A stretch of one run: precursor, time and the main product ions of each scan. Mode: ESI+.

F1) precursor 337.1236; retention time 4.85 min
126.9598 = 2
141.9799 = 3
153.0647 = 3
179.1772 = 3
190.1986 = 5
195.0980 = 3
201.0290 = 3
209.8946 = 3
219.2034 = 3
225.1839 = 3
231.1843 = 4
235.0784 = 3
245.2153 = 6
249.2584 = 3
260.9601 = 5
262.1955 = 5
265.1199 = 7
266.1222 = 3
267.2007 = 2
267.9953 = 3
274.1915 = 4
277.1368 = 5
278.1795 = 4
281.1262 = 6
291.2208 = 11
293.1667 = 9
295.2532 = 5
301.2523 = 15
302.1479 = 4
305.0959 = 3
307.0994 = 11
309.1982 = 9
318.2466 = 9
319.1199 = 100
320.1239 = 25
328.0259 = 7

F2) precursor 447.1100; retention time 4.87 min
119.0981 = 2
174.9195 = 5
289.0538 = 2
342.9942 = 3
411.2670 = 3
417.2196 = 8
428.2223 = 3
429.1922 = 22
430.1543 = 17
431.0502 = 100
438.0725 = 6
439.0384 = 2

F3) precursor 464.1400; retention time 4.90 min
267.1703 = 2
328.0951 = 3
334.1693 = 2
339.2383 = 2
349.3213 = 2
350.1449 = 2
377.1788 = 4
404.1970 = 4
405.3533 = 4
411.2065 = 3
420.4857 = 8
429.2403 = 34
431.1207 = 3
433.1203 = 2
434.1266 = 6
442.7329 = 3
446.0960 = 69
447.1848 = 100
452.9337 = 6
455.4260 = 23

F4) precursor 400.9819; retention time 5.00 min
133.0375 = 5
175.0888 = 3
177.0730 = 4
201.1487 = 3
227.0845 = 6
259.0231 = 2
269.2721 = 2
280.9988 = 4
283.2578 = 4
284.2926 = 5
295.1003 = 3
299.2362 = 6
300.1270 = 22
301.1504 = 8
302.7092 = 3
311.2499 = 3
325.0550 = 4
326.2051 = 5
327.0009 = 3
329.1101 = 4
341.0830 = 16
343.2507 = 2
351.1621 = 2
355.1248 = 7
356.9388 = 12
365.2352 = 8
371.1496 = 24
373.2442 = 5
377.9611 = 3
378.8661 = 7
382.3361 = 20
383.1714 = 98
384.1171 = 39
385.9897 = 13
389.9491 = 3
392.6817 = 100

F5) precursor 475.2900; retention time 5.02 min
363.1243 = 11
416.2520 = 2
419.1838 = 100
419.7905 = 3
445.1567 = 6
457.2648 = 16
458.2402 = 15
466.1966 = 6
466.8761 = 4

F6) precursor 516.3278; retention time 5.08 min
327.3251 = 4
363.2119 = 5
373.4224 = 4
375.2590 = 11
380.0009 = 5
395.2885 = 4
428.1201 = 6
441.2769 = 4
442.3033 = 5
443.1922 = 4
452.4360 = 7
453.1237 = 5
454.0458 = 4
455.3405 = 5
456.3185 = 5
457.3156 = 5
460.3312 = 6
463.2762 = 5
469.8071 = 6
471.0574 = 6
472.2827 = 10
473.2832 = 9
480.1490 = 10
481.1833 = 25
482.3188 = 7
486.3447 = 5
488.3898 = 6
492.9594 = 5
494.8275 = 6
497.1404 = 4
498.3187 = 84
499.2286 = 100
500.0781 = 15
504.6825 = 11
507.1534 = 16
507.9913 = 52

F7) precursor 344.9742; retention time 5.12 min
151.0134 = 3
257.9152 = 2
299.2102 = 4
301.1571 = 3
315.0288 = 3
317.9514 = 7
326.1023 = 10
327.1200 = 86
328.1379 = 100
328.9382 = 11

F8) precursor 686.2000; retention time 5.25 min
295.0392 = 2
340.9796 = 9
341.9790 = 3
343.0476 = 9
355.0788 = 11
356.0847 = 6
357.0643 = 18
429.1037 = 39
430.0786 = 35
431.0545 = 87
431.7923 = 5
528.0639 = 2
571.8516 = 17
572.8328 = 5
590.7714 = 28
591.8072 = 100
592.7977 = 67
594.2423 = 3
609.0209 = 7
609.8076 = 15
610.8821 = 15
611.8024 = 2
628.1664 = 4
633.1194 = 2
642.2619 = 6
644.8311 = 28
645.8566 = 3
651.5585 = 4
668.3416 = 20
668.9930 = 49
669.9599 = 6
674.4951 = 11
675.1202 = 3
676.9614 = 9
677.7316 = 3

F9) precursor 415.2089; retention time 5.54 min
91.0487 = 4
119.0340 = 100
126.9794 = 9
133.0048 = 5
247.1340 = 3
259.1535 = 3
277.0611 = 7
279.1528 = 4
295.0559 = 31
300.9632 = 3
374.0602 = 2
397.2157 = 12
398.2078 = 6
406.0815 = 6
406.6929 = 9

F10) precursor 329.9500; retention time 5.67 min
163.0714 = 4
215.9688 = 3
229.1651 = 3
241.1685 = 2
250.9456 = 2
251.9995 = 5
252.9477 = 5
253.9542 = 8
269.1232 = 3
270.1307 = 2
286.0128 = 2
287.2834 = 2
288.9144 = 41
294.3506 = 2
299.2015 = 3
306.9077 = 5
311.3235 = 39
312.0464 = 100
312.9381 = 21
320.7805 = 9

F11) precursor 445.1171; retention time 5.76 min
158.9036 = 13
341.0197 = 5
350.9036 = 4
403.9330 = 15
404.8620 = 3
421.9554 = 2
427.1500 = 9
428.0966 = 8
429.0809 = 100
436.7244 = 11

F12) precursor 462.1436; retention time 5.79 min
348.0473 = 6
367.9519 = 35
368.8580 = 7
386.0250 = 5
402.9114 = 7
415.9387 = 2
418.1730 = 3
420.9176 = 20
427.1582 = 9
432.2303 = 4
434.1513 = 2
438.9651 = 3
439.8845 = 3
443.9847 = 34
445.0123 = 100
445.8597 = 5
453.4803 = 10

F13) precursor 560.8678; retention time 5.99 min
158.9622 = 100
409.2096 = 6
425.0317 = 14
426.3892 = 5
435.1718 = 4
444.8284 = 4
447.0211 = 34
449.1404 = 10
455.1732 = 6
457.3130 = 4
466.9011 = 18
489.3831 = 9
494.9792 = 5
498.1361 = 6
500.1187 = 9
501.1758 = 11
504.2791 = 4
512.6132 = 4
517.0174 = 5
518.9309 = 6
519.9537 = 19
524.8744 = 21
526.4592 = 7
529.3975 = 5
531.3314 = 10
532.0867 = 4
533.0635 = 8
536.1656 = 5
537.1121 = 4
542.2120 = 25
543.1802 = 95
544.1438 = 53
549.2729 = 5
551.7443 = 18
552.6546 = 41
554.4804 = 4

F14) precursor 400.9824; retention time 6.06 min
199.0750 = 5
201.1915 = 6
227.1136 = 4
233.1885 = 3
249.1167 = 3
257.2393 = 3
266.2469 = 3
283.1972 = 4
286.9278 = 16
299.1918 = 10
300.0878 = 17
301.2115 = 14
306.9630 = 12
311.2493 = 9
319.1499 = 4
324.9934 = 3
327.1474 = 12
328.1994 = 4
329.1587 = 5
337.1790 = 3
340.8144 = 11
343.1325 = 4
355.2633 = 10
356.4117 = 4
357.1142 = 7
359.9773 = 12
360.8471 = 7
362.1749 = 4
365.2551 = 7
366.2494 = 3
371.1750 = 18
373.0804 = 8
383.0380 = 100
384.1564 = 47
385.8923 = 14
392.4851 = 35

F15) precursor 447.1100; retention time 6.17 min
119.0866 = 4
158.9473 = 7
174.8701 = 8
289.1097 = 2
307.1870 = 3
311.9534 = 2
333.0579 = 10
343.1017 = 4
352.3029 = 2
352.9822 = 6
387.1003 = 4
401.0296 = 3
402.7601 = 2
403.3761 = 2
405.0996 = 3
405.8520 = 33
406.8707 = 5
411.2871 = 2
417.1431 = 14
423.9236 = 4
425.0707 = 3
428.4587 = 5
429.1942 = 35
430.2207 = 22
431.0635 = 100
437.8653 = 9
438.9104 = 6

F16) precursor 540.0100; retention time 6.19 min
426.0518 = 4
445.9455 = 2
479.8488 = 20
497.8396 = 5
498.7829 = 50
499.8916 = 6
504.0294 = 7
507.0763 = 10
509.5944 = 4
516.7842 = 8
517.9217 = 2
521.9998 = 100
523.0411 = 46
523.8310 = 8
531.0580 = 15
531.9360 = 3

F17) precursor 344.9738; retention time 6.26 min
230.9616 = 3
248.9502 = 2
250.9056 = 10
285.1157 = 5
288.2047 = 3
289.0230 = 4
299.1548 = 3
301.0831 = 3
302.1984 = 3
303.1269 = 5
309.2268 = 4
313.1496 = 2
315.0306 = 3
326.1457 = 15
327.0991 = 100
328.1025 = 24
328.9405 = 15

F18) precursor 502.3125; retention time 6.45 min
119.0846 = 45
121.0276 = 98
133.0635 = 39
133.0846 = 53
146.8472 = 27
220.1297 = 28
223.8466 = 28
262.0962 = 27
264.9848 = 32
297.1141 = 33
354.6903 = 35
380.9924 = 36
409.1019 = 51
454.6661 = 35
485.1189 = 100
487.2961 = 28

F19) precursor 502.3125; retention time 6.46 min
177.1900 = 3
281.0922 = 4
309.1254 = 5
316.7138 = 3
361.2227 = 38
388.0548 = 11
389.1506 = 5
397.3242 = 4
401.2270 = 3
407.9806 = 7
409.1473 = 4
415.0732 = 15
430.2338 = 3
441.0514 = 4
442.0342 = 9
442.9457 = 3
446.3182 = 2
449.2776 = 2
450.8584 = 3
454.5345 = 2
458.1841 = 2
460.8778 = 64
461.8914 = 49
466.0887 = 6
467.3393 = 8
472.1909 = 3
473.2572 = 4
474.1849 = 3
478.7611 = 10
479.9678 = 9
484.3055 = 54
485.2039 = 100
485.9507 = 21
490.8471 = 3
493.2112 = 15
493.9242 = 29

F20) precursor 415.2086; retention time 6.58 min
91.0314 = 3
117.0692 = 2
119.0313 = 100
126.9659 = 6
133.0174 = 6
247.1763 = 3
259.1383 = 3
277.0523 = 7
279.0488 = 3
295.0685 = 29
301.0586 = 2
397.1383 = 11
398.1077 = 4

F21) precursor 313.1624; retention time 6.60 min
195.1069 = 100
225.1359 = 4
237.0877 = 3
239.1619 = 2
255.1161 = 19
267.0755 = 3
271.1359 = 4
295.0530 = 39
296.2136 = 3

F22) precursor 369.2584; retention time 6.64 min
165.0872 = 100
195.0976 = 38
209.1130 = 14
241.1389 = 3
247.1648 = 9
255.1547 = 44
277.1753 = 4
299.1805 = 8
323.2166 = 3
327.0760 = 6
369.2579 = 13

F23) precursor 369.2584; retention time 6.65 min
165.0660 = 23
195.0574 = 23
209.0836 = 26
241.1640 = 6
247.2110 = 8
255.1316 = 97
255.9081 = 3
271.1742 = 4
275.0901 = 5
277.1481 = 7
279.2048 = 3
281.0139 = 5
293.1302 = 4
297.8909 = 3
299.1502 = 100
309.0521 = 3
323.2191 = 6
325.2083 = 2
327.1852 = 9
328.1592 = 3
337.2433 = 4
341.2180 = 3
351.1855 = 27
352.1726 = 6

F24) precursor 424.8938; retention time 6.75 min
158.8982 = 100
310.1024 = 2
311.0762 = 7
330.9790 = 7
364.1234 = 2
369.1672 = 3
379.1490 = 3
381.2338 = 4
382.3320 = 3
383.8961 = 7
389.2359 = 2
395.2459 = 3
397.2070 = 2
406.1621 = 15
407.1207 = 40
408.0843 = 9
415.7150 = 5

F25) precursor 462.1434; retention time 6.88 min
342.4235 = 2
346.3539 = 3
348.0231 = 5
359.2317 = 3
361.1626 = 3
367.9429 = 10
368.9431 = 2
370.0518 = 2
386.3049 = 2
402.1313 = 5
403.0243 = 7
409.2657 = 2
417.9707 = 6
420.0338 = 3
420.8946 = 9
426.3381 = 3
427.1620 = 26
432.1695 = 12
444.1231 = 72
445.0704 = 100
445.9695 = 4
447.5117 = 3
453.0740 = 12
453.8719 = 7

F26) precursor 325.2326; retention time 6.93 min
165.0373 = 7
209.0635 = 10
211.0825 = 36
230.8617 = 2
233.1113 = 4
255.1062 = 100
279.1060 = 6
290.1982 = 2
307.1819 = 14
308.1861 = 5

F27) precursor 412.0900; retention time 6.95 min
133.0808 = 4
239.1575 = 4
241.1295 = 3
265.1133 = 4
279.2377 = 4
290.1228 = 4
295.2859 = 3
298.0060 = 14
311.1229 = 4
314.0882 = 4
323.2363 = 44
324.1556 = 4
329.9472 = 14
337.2019 = 11
342.2603 = 5
351.0976 = 5
352.2078 = 8
359.2344 = 6
366.2636 = 7
368.2898 = 8
370.2380 = 14
370.9918 = 16
377.2226 = 15
378.2802 = 3
379.8127 = 4
382.3188 = 8
384.2618 = 7
389.8295 = 4
391.0129 = 5
393.3123 = 16
394.1986 = 100
395.1233 = 100
395.8221 = 11
396.9373 = 4
403.0320 = 30
403.9430 = 26

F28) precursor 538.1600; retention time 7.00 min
280.9911 = 7
282.0061 = 3
283.0045 = 9
477.8786 = 7
496.8409 = 14
497.8596 = 6
503.2999 = 3
505.0818 = 28
515.7424 = 2
519.5255 = 7
520.1620 = 27
521.1138 = 100
521.9401 = 5
522.9020 = 2
528.7267 = 3
529.5381 = 6

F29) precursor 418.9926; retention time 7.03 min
127.1245 = 5
251.2056 = 4
265.2921 = 3
267.1089 = 4
268.2450 = 3
275.1951 = 8
284.1548 = 6
285.2056 = 3
293.2281 = 7
304.7154 = 6
307.1444 = 4
324.8420 = 88
331.1985 = 3
339.0836 = 3
342.8824 = 8
343.9320 = 3
349.2632 = 4
357.2206 = 3
359.1581 = 9
363.1348 = 100
371.2761 = 3
374.3212 = 4
375.2680 = 5
377.2105 = 5
377.8662 = 20
383.2647 = 6
387.2890 = 5
389.2878 = 17
390.2565 = 6
391.1887 = 4
394.1805 = 3
400.4047 = 16
401.1127 = 77
402.2040 = 26
403.0067 = 16
410.2328 = 11

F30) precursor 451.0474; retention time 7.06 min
267.2290 = 3
309.2207 = 3
315.1930 = 3
317.0667 = 6
319.0151 = 18
333.0494 = 7
337.0170 = 100
338.0966 = 3
353.1366 = 2
357.1633 = 3
357.9423 = 2
390.2268 = 3
391.2108 = 3
395.1702 = 2
405.1905 = 3
407.2038 = 4
409.2844 = 4
410.0813 = 4
413.0972 = 4
415.2919 = 5
420.2371 = 2
421.1940 = 7
423.2137 = 4
432.2236 = 12
433.1534 = 40
433.9995 = 19
434.9850 = 5
443.3721 = 4

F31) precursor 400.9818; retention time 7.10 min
195.0957 = 8
201.1223 = 4
213.0730 = 10
227.0173 = 6
249.2427 = 3
255.1530 = 4
268.9477 = 5
271.1606 = 4
283.2538 = 5
285.0931 = 5
287.1064 = 7
299.1675 = 14
300.1582 = 7
301.0815 = 9
311.2555 = 6
327.2457 = 7
329.2332 = 4
331.1156 = 9
339.1495 = 4
341.0458 = 9
354.1943 = 6
355.2035 = 18
357.2658 = 6
359.1020 = 7
359.9667 = 8
365.2067 = 16
366.2258 = 4
371.0986 = 29
373.2651 = 6
379.3499 = 3
382.3123 = 14
383.1619 = 100
384.0720 = 17
385.0362 = 5
385.9930 = 25
400.9864 = 41

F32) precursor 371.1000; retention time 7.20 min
129.0725 = 4
146.9821 = 4
241.1369 = 6
255.1607 = 2
259.0872 = 16
268.2175 = 3
300.0807 = 5
301.1151 = 4
311.0928 = 3
325.0397 = 5
327.1701 = 3
341.1276 = 3
343.2118 = 2
353.2283 = 31
354.1634 = 6
355.0329 = 100
362.2682 = 5

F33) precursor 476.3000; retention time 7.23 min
238.0322 = 2
362.1005 = 8
363.1038 = 12
364.1225 = 6
381.8194 = 3
415.3881 = 2
416.2944 = 2
417.3136 = 3
419.2266 = 21
420.2238 = 100
430.1889 = 4
432.1908 = 3
434.7196 = 18
441.1083 = 11
445.1389 = 35
446.1546 = 3
458.2709 = 33
459.2166 = 54
459.8635 = 4
460.6981 = 3
467.0607 = 8
467.9066 = 15

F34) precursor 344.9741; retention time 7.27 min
230.8994 = 2
233.1130 = 3
251.0024 = 2
285.1276 = 4
288.2740 = 2
289.2271 = 2
299.2103 = 3
301.1441 = 2
309.1313 = 6
310.1522 = 3
313.2130 = 3
314.9890 = 3
317.1798 = 4
326.1187 = 12
327.0792 = 100
328.1418 = 18
328.9837 = 11
336.3997 = 2

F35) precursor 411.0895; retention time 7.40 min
133.0601 = 6
201.1468 = 4
243.1440 = 10
255.0508 = 4
261.0772 = 13
265.1056 = 14
267.1960 = 5
271.1710 = 4
297.0234 = 11
307.1208 = 8
321.1750 = 3
327.1743 = 4
329.0520 = 4
335.3187 = 4
338.8969 = 4
341.2229 = 4
347.1076 = 3
349.1407 = 4
351.1903 = 8
353.1592 = 3
354.2396 = 4
355.1676 = 5
357.0679 = 3
365.2058 = 44
366.2344 = 4
367.2836 = 20
369.0327 = 17
369.9772 = 8
375.2964 = 9
379.2059 = 6
383.2399 = 12
387.9606 = 4
393.1476 = 100
394.1341 = 26
402.0998 = 14
402.8839 = 4

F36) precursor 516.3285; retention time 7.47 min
265.1514 = 3
375.3095 = 4
402.2055 = 6
403.1104 = 7
404.0820 = 3
411.2777 = 3
423.1894 = 4
435.2433 = 4
441.1948 = 3
452.9810 = 5
455.1184 = 3
455.9569 = 19
457.0765 = 5
458.3595 = 3
459.2315 = 4
460.2831 = 10
463.0773 = 6
470.2417 = 8
471.2160 = 3
472.1068 = 11
473.2806 = 4
473.9306 = 7
474.8384 = 57
475.8501 = 22
480.5852 = 9
481.2442 = 16
486.2648 = 12
489.5146 = 4
492.8798 = 8
493.8985 = 5
498.1563 = 49
499.0842 = 100
499.8123 = 12
504.6084 = 6
507.4869 = 29
508.3611 = 4

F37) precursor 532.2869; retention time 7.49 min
391.3481 = 5
412.0312 = 6
417.9940 = 12
419.3044 = 6
427.2896 = 7
445.1336 = 17
459.4618 = 6
468.1829 = 6
469.2630 = 5
470.2919 = 5
471.3949 = 11
472.2530 = 14
473.2583 = 6
474.7590 = 5
479.2004 = 8
483.3885 = 5
484.2505 = 6
488.3047 = 12
489.1846 = 5
490.9745 = 12
491.8450 = 8
496.3417 = 7
497.2152 = 26
501.3663 = 11
502.3322 = 51
503.5346 = 6
504.2289 = 21
505.2049 = 6
508.8738 = 9
509.7902 = 6
514.3746 = 100
515.2180 = 71
516.0192 = 18
520.5116 = 10
523.1357 = 33
523.9407 = 24

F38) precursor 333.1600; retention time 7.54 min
122.1137 = 4
196.0857 = 14
213.0774 = 29
239.0398 = 4
255.0231 = 7
263.1405 = 6
273.0311 = 10
277.1534 = 6
287.1249 = 17
289.1605 = 4
290.1686 = 4
291.1173 = 3
292.0999 = 4
297.1716 = 7
298.1979 = 2
303.1864 = 3
305.2217 = 3
315.0632 = 59
316.0835 = 100
324.0038 = 3

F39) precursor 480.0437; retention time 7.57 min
339.3509 = 8
438.7886 = 14
444.2097 = 2
445.1387 = 3
457.0074 = 2
462.0198 = 100
463.0714 = 30
463.8095 = 2
471.2774 = 5
471.8794 = 2

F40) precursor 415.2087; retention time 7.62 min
91.0469 = 3
119.0277 = 100
126.9556 = 7
132.9583 = 5
151.0795 = 2
227.1319 = 2
247.0381 = 4
277.0567 = 10
279.0500 = 5
295.0536 = 28
397.1652 = 12
398.1362 = 3

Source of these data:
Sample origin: Homo sapiens
MS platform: LTQ Orbitrap Velos
Preparation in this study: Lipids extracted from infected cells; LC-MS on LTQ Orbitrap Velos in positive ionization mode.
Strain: 2B4
Material: cells
Dose: MOI 5
Time: 60 h post-infection
Treatment: icSARS-CoV infection
Method: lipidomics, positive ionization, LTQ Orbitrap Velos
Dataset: Lipidomics charactarization of SARS infected 2B4 cells positive ionization
